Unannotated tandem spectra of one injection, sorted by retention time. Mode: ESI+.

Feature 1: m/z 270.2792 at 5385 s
          MZ     Int. [%]
    184.9718            9
    187.1003            6
    188.0475           11
    189.1048           10
    197.1818           10
    228.1507            8
    235.2685            6
    252.2200           28
    253.2129           33
    270.2772          100

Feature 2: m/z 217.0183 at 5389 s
          MZ     Int. [%]
    111.0168           12
    114.0908            6
    115.0703            7
    119.1527            6
    155.0509          100
    157.1353           62
    157.9417            7
    173.0642           66
    189.1421            6
    199.1419           60

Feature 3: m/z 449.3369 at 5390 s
          MZ     Int. [%]
    141.0857           34
    142.0777           40
    289.3281           40
    290.2638           72
    291.2122           56
    309.2473           24
    389.3058           59
    391.1375           45
    431.3494          100
    432.2682           35

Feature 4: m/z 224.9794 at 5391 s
          MZ     Int. [%]
    137.1322           12
    150.1548           12
    151.1408           18
    164.9420           25
    179.1713           21
    182.1796           17
    183.1604           12
    184.0204           19
    207.1837          100
    208.2303           24

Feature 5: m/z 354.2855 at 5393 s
          MZ     Int. [%]
    103.0127          100
    175.1240           47
    266.9972            4
    272.1600            4
    280.1994            4
    294.0643            6
    295.1206            5
    319.3275            4
    336.1892           37
    337.1789           45

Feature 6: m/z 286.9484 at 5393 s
          MZ     Int. [%]
    104.9923          100
    177.0678           19

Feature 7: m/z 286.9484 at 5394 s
          MZ     Int. [%]
    105.0096          100
    177.0379           14
    204.9232           10
    227.0445           14
    229.0275            6
    231.0404            8
    244.1704           10
    245.1345            6
    269.1068           43
    269.8615           10

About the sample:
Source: Homo sapiens
Instrument: LTQ Orbitrap Velos
Study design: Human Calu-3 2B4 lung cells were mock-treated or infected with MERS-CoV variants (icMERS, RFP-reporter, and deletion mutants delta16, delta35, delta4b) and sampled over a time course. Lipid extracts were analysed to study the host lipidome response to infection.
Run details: material: Calu-3 2B4 cells; method: lipidomics, positive mode; time: 24 hours; treatment: MERS-CoV delta16 mutant infection
Title: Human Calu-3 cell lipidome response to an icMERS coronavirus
